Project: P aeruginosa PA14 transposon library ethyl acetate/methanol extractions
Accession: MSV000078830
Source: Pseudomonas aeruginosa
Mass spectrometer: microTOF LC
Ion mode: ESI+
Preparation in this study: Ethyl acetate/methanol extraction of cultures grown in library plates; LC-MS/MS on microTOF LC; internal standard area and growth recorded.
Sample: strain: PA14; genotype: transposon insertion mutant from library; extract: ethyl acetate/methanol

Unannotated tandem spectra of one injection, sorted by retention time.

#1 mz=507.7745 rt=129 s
110.0705 : 336
165.0846 : 89
180.1096 : 96
181.0956 : 118
182.1282 : 96
183.1394 : 129
207.1163 : 113
208.1073 : 198
209.0827 : 162
217.1160 : 1000
218.1162 : 153
219.1040 : 132
220.1147 : 101
235.1129 : 96
237.1222 : 202
244.1223 : 127
266.1249 : 417
273.1605 : 106
314.1674 : 539
315.1930 : 99
318.1484 : 122
321.0819 : 94
328.1772 : 146
328.6903 : 106
343.1731 : 101
345.1693 : 407
346.1510 : 174
362.1924 : 167
363.1737 : 452
364.1864 : 108
446.2031 : 108
473.2197 : 155
474.2155 : 261
475.2091 : 172
476.2508 : 111
477.2565 : 99

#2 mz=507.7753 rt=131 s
70.0634 : 123
101.0650 : 80
110.0703 : 394
155.0950 : 76
168.1535 : 80
191.0811 : 131
198.1225 : 82
199.1076 : 93
208.1105 : 143
209.0912 : 194
217.1166 : 1000
218.1263 : 91
226.1128 : 131
235.1225 : 223
237.1188 : 113
246.1183 : 96
252.1475 : 105
266.1263 : 323
267.1175 : 93
280.1488 : 78
286.1335 : 96
314.1701 : 661
315.1886 : 123
327.1464 : 111
328.1709 : 176
328.6876 : 80
337.6928 : 82
339.2055 : 96
345.1667 : 196
346.1531 : 123
363.1739 : 276
413.2379 : 87
446.2123 : 85
448.2653 : 82
473.2284 : 185
474.2123 : 180

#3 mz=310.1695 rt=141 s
70.0650 : 115
84.0802 : 262
104.0498 : 150
120.0803 : 80
121.0860 : 73
130.0820 : 454
147.1134 : 300
158.0846 : 83
169.0804 : 89
171.0504 : 141
181.1147 : 118
183.1532 : 112
217.1326 : 422
218.1332 : 73
226.1414 : 125
227.1388 : 54
244.1651 : 1000
244.7201 : 80
245.1629 : 99
300.1603 : 83
301.1839 : 77

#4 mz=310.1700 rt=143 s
70.0620 : 326
84.0799 : 333
104.0511 : 182
120.0822 : 130
121.0929 : 66
125.0668 : 45
129.1049 : 265
130.0844 : 208
142.0824 : 59
147.1111 : 381
148.1071 : 83
153.1013 : 121
165.0926 : 76
167.0723 : 90
176.1055 : 50
181.0972 : 71
199.1126 : 64
200.1078 : 50
209.1246 : 78
217.1326 : 265
226.1583 : 137
244.1618 : 1000
245.1385 : 123
283.1543 : 76
300.1713 : 118

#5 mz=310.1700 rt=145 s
68.0487 : 86
70.0648 : 227
71.0678 : 65
84.0800 : 258
103.0637 : 65
103.9300 : 43
104.0617 : 69
105.0598 : 55
120.0818 : 366
121.0856 : 89
124.0754 : 100
125.0594 : 62
128.1072 : 81
129.1010 : 124
130.0871 : 177
147.1126 : 311
148.1144 : 156
153.1071 : 53
154.1025 : 79
174.0726 : 77
181.0982 : 110
185.0987 : 65
206.0935 : 79
209.1277 : 74
216.1267 : 48
217.1322 : 282
226.1555 : 120
227.1478 : 163
233.0949 : 55
242.9734 : 45
244.1643 : 1000
245.1684 : 206
246.1429 : 60
300.1713 : 132
308.2484 : 69

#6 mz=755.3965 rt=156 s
167.0888 : 58
185.1078 : 36
195.0820 : 41
201.1190 : 34
203.0581 : 53
212.1008 : 612
213.1094 : 92
229.1525 : 1000
230.1595 : 68
231.1724 : 36
244.1221 : 31
280.1697 : 37
299.1958 : 36
300.1337 : 61
309.1417 : 40
316.1429 : 41
325.1895 : 30
357.1993 : 38
377.2169 : 40
386.2080 : 80
399.1416 : 38
413.1930 : 44
414.1502 : 48
423.2315 : 58
423.4151 : 45
440.2541 : 328
441.2575 : 109
472.2536 : 81
476.1818 : 31
482.2095 : 36
494.1476 : 37
527.2435 : 68
544.2893 : 36
588.2529 : 40
711.3740 : 33
738.3610 : 41

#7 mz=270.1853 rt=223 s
120.0570 : 243
131.0677 : 262
144.0417 : 350
156.0952 : 427
159.0676 : 524
162.0601 : 233
168.0872 : 214
172.0725 : 379
173.0831 : 272
179.0573 : 272
183.1530 : 184
184.0767 : 466
185.0807 : 359
186.0923 : 379
206.0443 : 243
207.0530 : 223
209.0417 : 214
231.0852 : 388
250.7594 : 398
256.1784 : 233
270.1845 : 1000

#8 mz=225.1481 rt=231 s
81.0686 : 73
97.9965 : 54
111.0892 : 101
118.9353 : 73
122.0698 : 101
133.0160 : 65
154.0554 : 76
163.1004 : 87
179.0593 : 856
180.0650 : 1000
181.0629 : 68
207.0559 : 60
212.0567 : 87
225.1442 : 293

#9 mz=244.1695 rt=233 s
75.9247 : 98
131.0748 : 82
158.9145 : 46
159.0657 : 508
168.0743 : 76
172.0722 : 179
173.0847 : 114
184.0769 : 245
185.0859 : 49
189.0830 : 54
204.8601 : 68
242.1588 : 65
244.1673 : 1000

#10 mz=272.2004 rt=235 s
130.0627 : 51
149.1349 : 94
159.0689 : 341
160.0701 : 73
168.0789 : 148
169.0886 : 65
170.0514 : 73
172.0722 : 126
173.0758 : 105
175.0583 : 65
184.0712 : 500
185.0793 : 156
186.0890 : 54
198.0842 : 54
201.1461 : 70
212.1497 : 78
213.1163 : 65
229.1417 : 108
253.1573 : 83
270.1851 : 196
272.2011 : 1000

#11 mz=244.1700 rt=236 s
119.0396 : 44
123.1143 : 41
130.0608 : 112
131.0751 : 32
145.0457 : 44
155.9918 : 32
159.0670 : 607
159.9573 : 57
160.0724 : 191
161.0637 : 38
168.0790 : 101
172.0731 : 305
173.0767 : 59
174.0861 : 25
184.0753 : 315
185.0836 : 247
186.0891 : 87
188.1031 : 41
197.0719 : 40
198.0844 : 139
228.1395 : 32
242.1524 : 248
244.1712 : 1000

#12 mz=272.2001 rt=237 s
85.9372 : 65
158.0575 : 86
159.0679 : 298
160.0675 : 86
172.0727 : 81
173.0821 : 118
174.0899 : 81
177.0374 : 55
183.0669 : 68
184.0771 : 181
185.0835 : 215
186.0879 : 76
198.0895 : 99
240.2338 : 55
270.1852 : 364
270.3355 : 71
272.1995 : 1000

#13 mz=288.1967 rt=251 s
130.0699 : 55
132.0767 : 42
144.0417 : 30
146.0600 : 42
153.0128 : 51
158.0587 : 106
159.0661 : 256
160.0747 : 87
162.0548 : 72
170.0930 : 49
172.0717 : 163
175.0643 : 60
176.0718 : 82
183.0900 : 43
184.0749 : 187
185.0786 : 138
186.0855 : 45
187.0729 : 34
189.0746 : 52
198.0910 : 87
199.0903 : 57
200.1071 : 36
203.0944 : 37
212.1006 : 76
213.1106 : 55
226.1190 : 31
226.2180 : 49
227.1296 : 43
228.1394 : 39
240.1349 : 45
254.1624 : 30
269.1838 : 36
271.1954 : 42
272.1725 : 31
286.1801 : 363
288.1971 : 1000

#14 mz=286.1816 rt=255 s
79.0553 : 96
132.0399 : 52
146.0605 : 66
158.0616 : 221
159.0673 : 540
160.0757 : 122
162.0550 : 162
165.8632 : 63
170.0651 : 49
171.0668 : 47
172.0765 : 263
173.0764 : 89
174.0475 : 131
175.0634 : 207
176.0715 : 146
182.1105 : 54
183.0729 : 185
184.0740 : 826
185.0803 : 70
186.0771 : 89
198.0873 : 392
199.0900 : 113
201.0757 : 117
202.0871 : 66
212.1051 : 214
214.1143 : 164
216.1041 : 61
224.1039 : 49
226.1577 : 66
227.2062 : 63
232.2200 : 54
240.1384 : 178
245.0987 : 75
270.1883 : 61
284.2057 : 197
286.1805 : 1000

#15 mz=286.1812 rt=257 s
104.0433 : 74
106.0422 : 83
116.0543 : 58
118.0611 : 70
120.0431 : 137
132.0858 : 65
146.0604 : 90
156.0714 : 101
158.0605 : 335
159.0629 : 679
160.0655 : 92
162.0553 : 189
170.0554 : 124
172.0745 : 384
173.0784 : 67
174.0522 : 119
175.0615 : 315
183.0700 : 155
184.0733 : 447
185.0823 : 124
186.0617 : 386
188.0718 : 146
189.0689 : 110
198.0899 : 694
200.0852 : 65
201.0532 : 119
202.0860 : 126
210.1030 : 79
212.1090 : 137
214.1225 : 74
227.1411 : 58
239.1680 : 58
240.1445 : 63
270.1783 : 74
284.2016 : 108
286.1831 : 1000

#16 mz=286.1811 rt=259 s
113.9424 : 42
120.0432 : 42
130.0628 : 121
132.0475 : 51
155.0698 : 44
156.0476 : 46
158.0590 : 200
159.0669 : 837
160.0731 : 92
162.0561 : 139
168.0791 : 129
170.0516 : 54
172.0712 : 129
173.0873 : 42
174.0563 : 87
175.0620 : 334
176.0686 : 114
183.0649 : 56
184.0739 : 414
185.0800 : 95
186.0762 : 170
188.0733 : 97
198.0897 : 292
199.0845 : 124
199.8016 : 58
214.1134 : 59
225.1553 : 44
226.1223 : 90
227.1254 : 44
240.1416 : 265
243.1871 : 51
254.1471 : 53
256.0767 : 44
268.1720 : 51
284.1941 : 172
286.1808 : 1000

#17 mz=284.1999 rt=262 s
105.0337 : 89
116.0611 : 131
132.0399 : 127
137.0002 : 127
143.0565 : 113
156.0872 : 136
158.0557 : 751
159.0682 : 559
160.0725 : 338
161.0796 : 127
162.0550 : 441
171.0669 : 89
172.0687 : 160
174.0551 : 202
175.0625 : 131
176.0632 : 282
180.9598 : 127
183.0599 : 235
184.0746 : 507
185.0769 : 282
186.0543 : 343
189.0713 : 103
197.0717 : 122
198.0939 : 1000
199.0871 : 169
200.0784 : 94
202.0782 : 183
210.1027 : 127
212.1031 : 155
226.1179 : 305
240.1384 : 183
241.1418 : 183
254.1520 : 150
257.0870 : 127
284.1991 : 197

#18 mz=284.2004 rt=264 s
84.0451 : 130
109.0762 : 75
129.0686 : 65
132.0400 : 99
145.0532 : 75
158.0521 : 293
158.9734 : 58
159.0671 : 164
160.0748 : 222
162.0512 : 427
163.0515 : 136
170.0735 : 123
172.0696 : 246
175.0636 : 205
176.0703 : 276
181.0628 : 82
183.0667 : 150
184.0732 : 696
185.0748 : 150
186.0564 : 198
188.0704 : 235
190.0750 : 232
196.0812 : 85
197.0807 : 102
198.0864 : 1000
198.8205 : 68
199.1091 : 68
200.0652 : 164
202.0782 : 314
212.1032 : 68
226.1220 : 75
240.1743 : 82
242.1640 : 72
268.1717 : 82
282.1790 : 92
284.2011 : 232

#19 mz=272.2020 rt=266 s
130.0627 : 16
147.0638 : 14
159.0674 : 431
160.0715 : 67
168.0817 : 38
169.0839 : 18
172.0737 : 159
173.0788 : 57
174.0795 : 16
175.0618 : 11
184.0752 : 299
185.0818 : 242
186.0884 : 80
188.0681 : 11
198.0907 : 26
214.1196 : 12
270.1849 : 526
272.2008 : 1000

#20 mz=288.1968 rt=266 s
116.0474 : 17
132.0544 : 22
145.0518 : 26
146.0579 : 20
154.0685 : 19
158.0609 : 76
159.0665 : 354
160.0719 : 91
162.0556 : 98
163.0597 : 21
170.0594 : 21
171.0670 : 40
172.0748 : 155
173.0787 : 17
175.0618 : 99
183.0656 : 90
184.0740 : 219
185.0800 : 53
186.0867 : 114
187.0881 : 21
188.0677 : 75
196.0710 : 18
198.0893 : 201
199.0969 : 74
200.0745 : 18
202.0827 : 18
210.0904 : 23
212.1020 : 56
213.1071 : 29
226.1188 : 36
240.1359 : 49
254.1544 : 17
268.1704 : 20
270.1795 : 21
286.1796 : 391
288.1952 : 1000

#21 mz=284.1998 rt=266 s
120.0457 : 32
130.0627 : 44
131.0459 : 31
144.0418 : 37
145.0456 : 31
146.0539 : 43
147.0626 : 48
154.0642 : 41
156.0791 : 109
158.0593 : 109
159.0661 : 300
160.0728 : 91
162.0531 : 224
170.0645 : 50
171.0687 : 44
172.0721 : 282
173.0710 : 37
174.0499 : 85
175.0610 : 106
176.0715 : 139
177.0373 : 45
183.0647 : 182
184.0757 : 508
185.0806 : 163
186.0621 : 113
188.0681 : 56
196.0751 : 72
198.0896 : 1000
199.0910 : 49
202.0904 : 38
212.1067 : 109
214.1179 : 39
226.1205 : 88
240.1393 : 172
268.1662 : 43
284.2019 : 142

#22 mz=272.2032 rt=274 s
130.0644 : 8
145.0532 : 6
146.0580 : 5
158.0581 : 14
159.0677 : 261
160.0712 : 59
168.0791 : 15
172.0750 : 189
173.0795 : 42
175.0626 : 8
184.0745 : 135
185.0817 : 73
186.0907 : 31
187.0945 : 6
198.0911 : 13
199.0981 : 7
214.1216 : 8
270.1844 : 137
272.2015 : 1000

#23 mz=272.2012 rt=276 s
105.0339 : 31
147.0716 : 20
147.8689 : 19
153.1391 : 19
159.0687 : 274
160.0702 : 105
161.0472 : 23
165.0927 : 21
168.0826 : 31
172.0753 : 280
173.0852 : 36
174.0815 : 26
175.0599 : 57
176.0718 : 31
177.0628 : 31
184.0735 : 129
185.0792 : 158
186.0886 : 69
188.0681 : 31
189.0747 : 28
192.8711 : 16
198.1113 : 15
202.0784 : 18
214.1599 : 23
226.1510 : 22
228.0817 : 24
260.1625 : 20
268.2227 : 15
270.1865 : 263
270.3145 : 23
272.2003 : 1000

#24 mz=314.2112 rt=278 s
70.0612 : 38
130.0622 : 54
144.0530 : 45
146.0602 : 75
154.0232 : 27
159.0649 : 279
160.0728 : 88
162.0549 : 61
172.0712 : 96
173.0731 : 80
174.0578 : 35
175.0615 : 28
176.0627 : 41
184.0737 : 241
186.0921 : 96
188.0603 : 103
193.0563 : 51
196.0684 : 72
197.0801 : 34
202.0808 : 79
209.1240 : 47
210.0837 : 119
211.0954 : 43
212.1069 : 31
213.1156 : 38
217.1168 : 31
224.1130 : 39
226.1213 : 26
243.1462 : 39
260.0526 : 45
269.2665 : 28
286.1754 : 41
287.1466 : 26
296.1976 : 203
296.3376 : 53
314.2099 : 1000

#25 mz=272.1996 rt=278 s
129.0683 : 31
159.0703 : 165
159.1918 : 37
160.0736 : 35
168.0824 : 38
169.0880 : 41
172.0676 : 174
173.0815 : 109
174.0471 : 38
175.0525 : 84
180.0517 : 43
184.0758 : 165
185.0811 : 97
186.0723 : 71
188.0747 : 57
198.0926 : 97
199.0953 : 31
200.0819 : 44
270.1823 : 255
270.3155 : 69
272.1978 : 1000

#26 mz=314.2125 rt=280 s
69.0725 : 68
116.0472 : 167
144.0415 : 85
146.0604 : 118
147.0635 : 68
156.0790 : 70
158.0577 : 77
158.9348 : 63
159.0674 : 493
160.0765 : 169
162.0579 : 133
170.0594 : 68
172.0739 : 188
173.0757 : 162
175.0590 : 336
176.0683 : 70
183.0632 : 152
184.0712 : 172
185.0870 : 130
186.0940 : 126
188.0678 : 162
196.0743 : 150
198.0888 : 152
207.0280 : 82
216.1012 : 126
217.0983 : 70
224.1038 : 200
225.0423 : 138
225.1164 : 85
230.1072 : 72
232.0645 : 89
252.1336 : 68
294.0357 : 80
296.1951 : 72
296.3245 : 65
314.2121 : 1000

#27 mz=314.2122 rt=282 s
91.0512 : 62
124.9886 : 53
131.0732 : 64
158.0563 : 113
159.0662 : 200
160.0736 : 126
162.0522 : 56
162.1252 : 58
169.0805 : 56
172.0767 : 154
173.0937 : 74
174.0564 : 107
175.0633 : 158
176.1396 : 66
176.9357 : 58
177.0629 : 56
184.0741 : 237
185.0809 : 130
186.0828 : 60
188.0683 : 156
189.0924 : 105
196.0744 : 119
197.0810 : 148
198.0845 : 91
202.0805 : 119
210.0939 : 56
212.0980 : 84
216.0953 : 72
224.1094 : 56
225.0474 : 152
226.1128 : 66
266.9820 : 58
293.2502 : 84
296.1959 : 197
312.2206 : 148
314.2091 : 1000

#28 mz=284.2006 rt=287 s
130.0627 : 117
145.0456 : 102
146.0607 : 152
155.0617 : 90
159.0647 : 301
172.0736 : 152
173.0820 : 105
174.0477 : 74
175.0611 : 906
183.0754 : 90
184.0756 : 719
185.0779 : 172
186.0535 : 852
187.0831 : 90
188.0680 : 86
198.0883 : 109
199.1082 : 117
200.0795 : 113
202.0783 : 137
214.1025 : 82
284.1993 : 1000

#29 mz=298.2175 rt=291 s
124.0068 : 69
130.0552 : 111
159.0666 : 381
160.0724 : 65
168.0757 : 79
172.0741 : 139
176.0715 : 67
180.0776 : 90
183.0665 : 141
184.0749 : 182
185.0819 : 69
196.0780 : 148
197.0804 : 48
198.0839 : 74
199.0894 : 72
200.1059 : 97
210.0908 : 113
211.0830 : 69
212.1029 : 51
216.1040 : 48
224.1134 : 85
224.1802 : 65
226.8795 : 55
227.1004 : 60
239.1281 : 53
243.1069 : 53
249.1735 : 48
296.1979 : 492
298.2173 : 1000

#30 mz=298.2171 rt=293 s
118.0611 : 38
130.0700 : 29
145.0562 : 45
158.0605 : 32
159.0653 : 181
168.0790 : 33
172.0740 : 312
173.0800 : 90
174.0478 : 29
175.0659 : 143
176.0718 : 35
181.0458 : 29
184.0737 : 159
185.0772 : 79
186.0891 : 39
193.0659 : 29
198.0843 : 44
200.0989 : 52
211.0927 : 49
212.1034 : 102
227.1009 : 49
228.1299 : 48
253.1068 : 51
282.1793 : 42
296.1875 : 22
298.2180 : 1000

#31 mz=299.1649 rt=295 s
145.0611 : 120
159.0654 : 874
160.0727 : 518
168.0792 : 223
172.0748 : 1000
173.0751 : 367
175.0585 : 470
184.0732 : 777
185.0797 : 566
186.0774 : 151
187.0644 : 181
188.0770 : 199
198.0921 : 229
199.0995 : 163
200.0573 : 199
201.1102 : 145
212.1090 : 283
213.0887 : 217
214.0914 : 169
256.1583 : 175
296.2158 : 114

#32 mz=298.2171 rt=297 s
70.0774 : 29
146.0452 : 58
159.0678 : 370
160.0708 : 111
168.0789 : 49
170.0846 : 30
172.0733 : 266
173.0736 : 87
182.1021 : 32
184.0749 : 444
185.0831 : 119
186.0928 : 47
187.0815 : 35
189.0745 : 35
196.0748 : 52
197.0807 : 46
198.0903 : 119
199.1351 : 29
202.1054 : 29
214.1130 : 44
227.0239 : 41
228.9680 : 33
249.0565 : 38
276.1830 : 56
286.2085 : 41
293.0970 : 47
296.1971 : 94
298.2143 : 1000

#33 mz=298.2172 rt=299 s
105.0664 : 36
120.0475 : 18
130.0625 : 49
132.0765 : 37
146.0528 : 41
159.0652 : 284
159.9087 : 20
168.0788 : 96
170.0596 : 34
172.0730 : 149
183.1184 : 25
184.0755 : 317
185.0821 : 157
186.0825 : 114
194.9122 : 29
198.0921 : 70
199.0990 : 25
200.1076 : 34
211.1017 : 28
267.0960 : 21
296.2480 : 31
298.2146 : 1000

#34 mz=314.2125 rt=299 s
104.0432 : 63
117.0519 : 49
133.0452 : 41
144.0492 : 53
146.0556 : 53
155.0774 : 65
157.0841 : 58
158.0708 : 125
159.0657 : 353
162.0511 : 113
172.0767 : 41
175.0572 : 111
176.0713 : 80
183.0666 : 51
184.0724 : 232
185.0816 : 56
186.0812 : 242
188.0705 : 135
189.0645 : 53
198.0906 : 184
199.1170 : 51
200.0927 : 49
202.1053 : 44
203.0125 : 60
203.0851 : 48
212.0976 : 39
230.1292 : 55
238.1042 : 61
260.0593 : 46
263.1211 : 49
268.1689 : 60
272.2038 : 43
286.2191 : 44
298.2040 : 49
312.2290 : 157
314.2108 : 1000

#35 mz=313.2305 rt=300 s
86.0890 : 239
133.0232 : 248
144.0416 : 316
146.0605 : 547
146.1133 : 342
158.0572 : 265
159.0669 : 872
160.0700 : 402
162.0532 : 880
163.0595 : 214
172.0774 : 436
174.0560 : 487
175.0628 : 1000
176.0687 : 692
179.0698 : 256
183.0645 : 564
184.0652 : 231
185.0816 : 265
186.0811 : 291
188.0671 : 308
190.0925 : 222
197.0806 : 231
198.0929 : 718
200.0986 : 239
202.0872 : 239
204.0582 : 214
212.1030 : 214
215.0934 : 214
225.0401 : 222
228.1350 : 239
263.1148 : 231
266.1489 : 308
268.1596 : 239
272.2081 : 308
281.1519 : 291
296.3248 : 248

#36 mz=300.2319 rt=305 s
145.0456 : 40
146.0530 : 44
158.1887 : 28
159.0691 : 155
160.0741 : 29
172.0736 : 171
173.0821 : 42
177.0458 : 23
178.0309 : 42
184.0736 : 365
185.0793 : 71
185.1957 : 17
186.0797 : 31
198.0935 : 37
200.0671 : 31
201.2094 : 28
211.0371 : 24
229.8950 : 31
259.0635 : 25
262.0885 : 27
298.0943 : 26
298.2148 : 613
298.3491 : 27
300.2320 : 1000

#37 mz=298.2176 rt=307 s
130.0628 : 14
144.0526 : 13
146.0531 : 17
154.0634 : 20
158.0576 : 20
159.0663 : 600
159.1844 : 14
160.0720 : 37
161.0840 : 14
162.0603 : 20
168.0781 : 30
169.0805 : 16
172.0753 : 379
173.0815 : 79
175.0585 : 13
181.1145 : 14
184.0747 : 450
185.0813 : 272
185.1581 : 12
186.0920 : 101
186.2197 : 21
187.0905 : 23
198.0922 : 47
199.0968 : 14
200.0818 : 17
211.0928 : 14
214.1227 : 71
226.1319 : 14
239.0992 : 19
242.1594 : 17
248.0921 : 16
256.1685 : 13
270.1785 : 13
298.2157 : 1000

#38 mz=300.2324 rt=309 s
134.9935 : 188
146.0530 : 226
159.0669 : 1000
160.0702 : 143
164.0298 : 143
168.0840 : 256
172.0730 : 188
173.0737 : 150
182.1023 : 143
184.0798 : 444
185.0851 : 338
186.0834 : 474
188.0419 : 180
200.0699 : 135
203.0219 : 143
203.0945 : 256
254.1930 : 203
261.1710 : 188
276.1939 : 218
298.2182 : 872
298.3416 : 150

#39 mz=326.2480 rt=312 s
110.1439 : 121
119.0882 : 229
132.0692 : 146
146.0297 : 401
159.0614 : 216
169.0470 : 127
172.0724 : 650
173.0735 : 172
174.0476 : 146
175.0666 : 178
185.0296 : 140
199.0991 : 178
212.1079 : 166
224.1040 : 185
247.1187 : 191
296.8298 : 229
300.2328 : 127
324.2371 : 1000

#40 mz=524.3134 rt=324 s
85.0269 : 106
120.0291 : 103
129.0542 : 106
134.9934 : 97
153.1277 : 164
154.1344 : 79
169.0389 : 119
171.1366 : 228
175.0583 : 97
183.1013 : 146
185.0153 : 91
203.0944 : 134
204.0948 : 94
207.0191 : 82
209.0970 : 161
211.1318 : 632
213.0977 : 82
245.0850 : 179
251.0887 : 109
272.1725 : 97
273.1408 : 91
299.1186 : 82
305.1309 : 128
329.1677 : 79
337.1537 : 94
349.1497 : 106
352.1336 : 79
357.1865 : 1000
358.1999 : 119
373.2288 : 119
381.2557 : 875
382.2560 : 103
397.2337 : 85
415.2489 : 103
416.2711 : 91
516.9523 : 97
